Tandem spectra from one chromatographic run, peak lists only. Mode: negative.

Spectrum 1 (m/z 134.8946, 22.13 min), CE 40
{"mz": [90.9238, 99.9249, 134.8948],
 "relInt": [59, 74, 1000]}

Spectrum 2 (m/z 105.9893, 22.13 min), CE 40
{"mz": [50.1181, 50.6478, 59.9964, 67.7294, 70.0369, 74.6440, 78.9589],
 "relInt": [300, 290, 1000, 247, 283, 258, 738]}

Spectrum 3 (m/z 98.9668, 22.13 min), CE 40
{"mz": [65.5085, 72.6571, 76.3053],
 "relInt": [892, 1000, 843]}

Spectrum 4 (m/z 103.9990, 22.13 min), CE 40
{"mz": [51.9457, 56.0723, 62.0197, 66.0059, 66.9338, 70.0036, 72.8776, 72.9101, 75.9954, 78.9616, 85.9757, 86.0593, 88.9608, 91.0612],
 "relInt": [667, 1000, 516, 590, 623, 671, 616, 722, 690, 643, 636, 678, 616, 797]}

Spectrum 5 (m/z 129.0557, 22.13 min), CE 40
{"mz": [75.5423, 76.4164, 92.6902],
 "relInt": [984, 1000, 938]}

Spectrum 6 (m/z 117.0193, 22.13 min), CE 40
{"mz": [99.9258],
 "relInt": [1000]}

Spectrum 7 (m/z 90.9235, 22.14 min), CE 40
{"mz": [59.9672, 74.9908, 90.9236],
 "relInt": [71, 1000, 135]}

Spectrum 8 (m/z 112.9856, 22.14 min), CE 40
{"mz": [62.2222, 68.9957, 94.7627],
 "relInt": [39, 1000, 43]}

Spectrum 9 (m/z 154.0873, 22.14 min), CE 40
{"mz": [61.9882, 85.0045, 88.0004, 127.0262, 130.1266, 154.0873],
 "relInt": [206, 556, 141, 990, 51, 1000]}

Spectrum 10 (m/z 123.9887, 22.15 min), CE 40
{"mz": [50.9323, 60.9482, 118.1829],
 "relInt": [863, 907, 1000]}

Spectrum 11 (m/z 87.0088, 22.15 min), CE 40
{"mz": [50.4967, 78.5091],
 "relInt": [950, 1000]}

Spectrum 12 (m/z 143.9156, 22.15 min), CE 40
{"mz": [86.2144, 89.4327, 94.6391, 99.9258],
 "relInt": [344, 362, 375, 1000]}

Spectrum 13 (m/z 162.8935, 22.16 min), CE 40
{"mz": [56.9956, 61.9881, 89.0426, 101.0238, 116.9208, 118.9922, 122.9675, 133.0658, 135.0452, 145.8908, 162.8936],
 "relInt": [48, 19, 12, 20, 212, 13, 36, 60, 14, 64, 1000]}

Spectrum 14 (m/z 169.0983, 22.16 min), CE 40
{"mz": [125.0972, 169.0990],
 "relInt": [758, 1000]}

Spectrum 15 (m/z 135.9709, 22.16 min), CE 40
{"mz": [109.9423, 135.9710],
 "relInt": [340, 1000]}

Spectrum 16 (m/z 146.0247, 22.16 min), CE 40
{"mz": [60.5513, 65.1369, 70.3268, 100.5493, 146.0249],
 "relInt": [174, 182, 184, 173, 1000]}

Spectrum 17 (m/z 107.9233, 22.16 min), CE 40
{"mz": [52.1585, 54.5641, 62.5306, 67.9790, 99.9258],
 "relInt": [199, 184, 183, 174, 1000]}

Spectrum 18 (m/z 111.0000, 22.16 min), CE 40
{"mz": [65.9985, 111.0000],
 "relInt": [456, 1000]}

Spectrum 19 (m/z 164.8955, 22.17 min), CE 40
{"mz": [74.9907, 91.0219, 108.9902, 121.0295, 136.0528, 147.8930, 149.0095, 150.0327, 164.8956],
 "relInt": [60, 42, 24, 331, 51, 56, 772, 33, 1000]}

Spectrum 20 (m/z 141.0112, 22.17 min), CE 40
{"mz": [83.2917, 103.0928, 104.2477, 126.4692, 141.0117],
 "relInt": [384, 457, 418, 352, 1000]}

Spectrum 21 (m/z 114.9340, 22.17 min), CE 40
{"mz": [62.0187, 85.9734, 97.9314, 114.9341],
 "relInt": [27, 23, 357, 1000]}

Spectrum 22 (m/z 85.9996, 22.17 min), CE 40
{"mz": [51.4501, 61.4682, 79.7736, 80.8159, 85.9996],
 "relInt": [48, 56, 50, 56, 1000]}

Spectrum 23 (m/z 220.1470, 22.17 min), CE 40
{"mz": [55.0364, 55.0388, 55.0468, 116.9284, 148.0529, 153.9933, 205.1236, 210.0806, 220.1470],
 "relInt": [10, 9, 9, 10, 61, 11, 285, 9, 1000]}

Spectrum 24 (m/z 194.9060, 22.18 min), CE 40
{"mz": [107.0137, 117.9286, 125.0247, 135.0090, 153.0197, 160.8928, 177.8953, 178.9029, 181.0018],
 "relInt": [37, 80, 68, 308, 92, 46, 792, 130, 1000]}

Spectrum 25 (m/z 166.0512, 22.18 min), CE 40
{"mz": [79.9574, 80.9652, 166.0543],
 "relInt": [592, 37, 1000]}

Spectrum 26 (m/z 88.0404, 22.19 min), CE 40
{"mz": [52.9453, 68.9576, 70.5749, 78.4612, 88.0403],
 "relInt": [285, 337, 319, 334, 1000]}

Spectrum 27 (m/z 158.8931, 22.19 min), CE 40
{"mz": [97.0660, 113.0971, 115.0763, 141.8906, 146.0145, 158.8932],
 "relInt": [40, 64, 80, 75, 27, 1000]}

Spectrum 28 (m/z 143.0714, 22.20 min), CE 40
{"mz": [70.4797, 133.8295],
 "relInt": [1000, 959]}

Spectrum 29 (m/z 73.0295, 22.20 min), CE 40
{"mz": [73.0295, 73.3634],
 "relInt": [1000, 22]}

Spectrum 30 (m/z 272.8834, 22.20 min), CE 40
{"mz": [61.9883, 116.9286, 272.8834],
 "relInt": [88, 1000, 317]}

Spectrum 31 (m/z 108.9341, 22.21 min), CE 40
{"mz": [73.0371, 81.0541, 90.9237],
 "relInt": [238, 280, 1000]}

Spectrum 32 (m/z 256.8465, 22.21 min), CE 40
{"mz": [53.0398, 68.0016, 83.0501, 116.9286, 121.0455, 156.8946],
 "relInt": [34, 36, 43, 1000, 31, 54]}

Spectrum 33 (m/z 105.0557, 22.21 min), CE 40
{"mz": [54.1549, 67.2861, 86.7851],
 "relInt": [810, 1000, 837]}

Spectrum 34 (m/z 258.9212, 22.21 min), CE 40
{"mz": [116.9287, 214.9137, 240.9106, 258.9201],
 "relInt": [159, 792, 516, 1000]}

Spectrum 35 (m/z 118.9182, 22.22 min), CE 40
{"mz": [71.9691, 101.9240, 102.9233, 118.9183],
 "relInt": [6, 36, 95, 1000]}

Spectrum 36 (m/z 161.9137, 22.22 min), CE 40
{"mz": [115.9207, 161.9138],
 "relInt": [1000, 160]}

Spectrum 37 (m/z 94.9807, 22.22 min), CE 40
{"mz": [66.0642, 72.9145, 77.9696, 83.7063, 86.5593, 87.8434],
 "relInt": [38, 31, 1000, 31, 34, 31]}

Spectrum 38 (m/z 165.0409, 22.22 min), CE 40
{"mz": [55.9149, 57.9116, 74.9908, 91.0226, 93.0012, 121.0295, 136.0532, 147.8931, 149.0096, 150.0326, 165.0407],
 "relInt": [31, 32, 71, 51, 34, 396, 62, 72, 1000, 40, 215]}

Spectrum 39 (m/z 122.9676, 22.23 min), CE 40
{"mz": [55.6054, 74.9225, 78.9592],
 "relInt": [532, 544, 1000]}

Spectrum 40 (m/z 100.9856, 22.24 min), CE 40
{"mz": [56.9956, 92.0378],
 "relInt": [1000, 338]}

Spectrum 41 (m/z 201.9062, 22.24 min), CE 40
{"mz": [99.9259, 116.9286],
 "relInt": [40, 1000]}

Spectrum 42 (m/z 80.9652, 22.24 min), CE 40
{"mz": [53.9926, 75.0484, 78.9590, 80.9652],
 "relInt": [34, 40, 65, 1000]}

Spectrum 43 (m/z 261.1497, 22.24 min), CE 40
{"mz": [93.0346, 137.0248, 160.8931, 229.9005, 261.1517],
 "relInt": [715, 925, 138, 146, 1000]}

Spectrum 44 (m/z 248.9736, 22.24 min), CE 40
{"mz": [93.0348, 127.1141, 137.0247, 185.0025, 248.9736],
 "relInt": [401, 90, 424, 117, 1000]}

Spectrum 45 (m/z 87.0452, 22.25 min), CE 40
{"mz": [50.4694, 51.2128, 55.0246, 62.1309, 68.4702, 77.8008, 87.0451],
 "relInt": [32, 37, 43, 46, 38, 35, 1000]}

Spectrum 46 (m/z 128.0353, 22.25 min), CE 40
{"mz": [75.4616, 128.0354],
 "relInt": [355, 1000]}

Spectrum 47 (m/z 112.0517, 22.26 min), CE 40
{"mz": [55.8606, 76.1298, 112.0516],
 "relInt": [187, 191, 1000]}

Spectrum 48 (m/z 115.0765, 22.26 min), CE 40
{"mz": [57.5076, 79.9686, 81.3055, 99.9259, 101.5014, 105.4778],
 "relInt": [67, 70, 61, 1000, 73, 71]}

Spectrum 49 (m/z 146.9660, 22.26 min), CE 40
{"mz": [57.2821, 59.8629, 61.9883, 73.0242, 76.6321, 101.5727, 130.2926, 140.6351],
 "relInt": [85, 76, 1000, 87, 92, 78, 86, 83]}

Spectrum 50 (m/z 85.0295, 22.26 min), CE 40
{"mz": [64.0857, 85.0295],
 "relInt": [166, 1000]}

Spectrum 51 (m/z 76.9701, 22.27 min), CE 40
{"mz": [59.9671, 59.9852, 76.9701],
 "relInt": [18, 10, 1000]}

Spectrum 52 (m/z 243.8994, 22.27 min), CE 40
{"mz": [61.9883, 73.0914, 75.8891, 93.0347, 96.8873, 138.0201, 197.9066, 243.8993],
 "relInt": [1000, 30, 30, 40, 33, 60, 274, 346]}

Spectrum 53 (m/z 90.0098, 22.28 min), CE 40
{"mz": [65.7623, 90.0098],
 "relInt": [11, 1000]}

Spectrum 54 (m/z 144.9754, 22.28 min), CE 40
{"mz": [55.6437, 63.0804, 74.7829, 106.4299, 133.3039],
 "relInt": [820, 888, 1000, 926, 840]}

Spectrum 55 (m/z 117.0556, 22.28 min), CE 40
{"mz": [99.9258],
 "relInt": [1000]}

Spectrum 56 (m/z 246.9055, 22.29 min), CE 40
{"mz": [63.1204, 73.9065, 74.3601, 117.4682, 246.9057],
 "relInt": [41, 40, 43, 46, 1000]}

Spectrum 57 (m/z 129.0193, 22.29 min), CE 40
{"mz": [60.3881, 75.6407, 77.6220, 85.6232],
 "relInt": [873, 924, 961, 1000]}

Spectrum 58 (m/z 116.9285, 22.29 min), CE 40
{"mz": [71.8839, 100.9259, 104.9093, 108.9458],
 "relInt": [31, 1000, 31, 31]}

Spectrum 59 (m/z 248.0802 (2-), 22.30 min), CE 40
{"mz": [51.7719, 61.9882, 79.9575, 91.8028, 135.2368, 176.9939, 184.0017, 184.5041, 248.0801, 303.9728],
 "relInt": [52, 235, 86, 60, 53, 97, 917, 145, 1000, 57]}

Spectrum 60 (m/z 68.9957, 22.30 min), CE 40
{"mz": [52.6417, 53.6329, 61.2971, 68.9957],
 "relInt": [48, 52, 84, 1000]}

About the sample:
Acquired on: Thermo Q Exactive HF-X Orbitrap
Method: negative ion data-dependent MS/MS
Run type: pooled QC
This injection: chromatography: HILIC; SeQuant ZIC- pHILIC (150 x 2.1mm,5um); material: Blood (serum)
Data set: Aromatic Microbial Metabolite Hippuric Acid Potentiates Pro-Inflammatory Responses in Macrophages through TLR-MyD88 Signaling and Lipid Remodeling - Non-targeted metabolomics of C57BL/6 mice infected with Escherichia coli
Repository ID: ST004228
